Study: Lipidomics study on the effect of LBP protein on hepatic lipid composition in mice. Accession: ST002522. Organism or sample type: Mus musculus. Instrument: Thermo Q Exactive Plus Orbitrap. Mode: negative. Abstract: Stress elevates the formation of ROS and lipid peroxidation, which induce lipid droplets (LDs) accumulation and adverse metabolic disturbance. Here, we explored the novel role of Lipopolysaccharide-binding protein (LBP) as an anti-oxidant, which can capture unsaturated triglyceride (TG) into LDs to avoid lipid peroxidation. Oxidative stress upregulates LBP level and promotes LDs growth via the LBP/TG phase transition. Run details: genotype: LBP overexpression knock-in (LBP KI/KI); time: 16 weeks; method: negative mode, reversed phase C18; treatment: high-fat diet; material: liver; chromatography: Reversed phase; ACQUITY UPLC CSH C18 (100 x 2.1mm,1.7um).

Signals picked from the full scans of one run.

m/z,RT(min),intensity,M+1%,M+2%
259.034,16.55,4.3e4,-,-
492.359,16.55,3.9e4,-,-
209.080,16.55,3.6e4,-,-
270.799,16.55,3.6e4,-,-
406.878,16.59,4.9e4,-,-
255.195,16.59,4.7e4,-,-
231.122,16.59,3.8e4,-,-
492.613,16.59,3.8e4,-,-
374.904,16.62,9.0e4,-,-
439.885,16.62,8.1e4,-,-
231.869,16.62,6.0e4,-,-
257.101,16.62,5.5e4,-,-
401.120,16.62,5.1e4,-,-
415.039,16.62,4.8e4,-,-
317.963,16.62,4.8e4,-,-
323.105,16.62,4.8e4,-,-
429.148,16.62,4.7e4,-,-
240.927,16.62,4.4e4,-,-
296.888,16.62,4.2e4,-,-
350.123,16.62,4.0e4,-,-
331.174,16.62,3.9e4,-,-
378.151,16.62,3.8e4,-,-
496.752,16.62,3.6e4,-,-
979.846,16.64,8.8e4,-,-
588.894,16.64,4.8e4,-,-
510.878,16.64,4.5e4,-,-
221.080,16.66,3.7e4,-,-
239.058,16.68,1.1e5,-,-
299.958,16.68,7.3e4,-,-
361.161,16.71,2.5e5,-,-
990.845,16.71,2.3e5,54,-
954.844,16.71,2.0e5,66,-
221.023,16.71,1.3e5,-,-
918.800,16.71,5.9e4,-,-
893.787,16.71,4.6e4,-,-
499.326,16.71,3.8e4,-,-
440.886,16.71,3.5e4,-,-
214.998,16.73,1.5e5,-,-
257.210,16.73,4.9e4,-,-
249.148,16.73,4.8e4,-,-
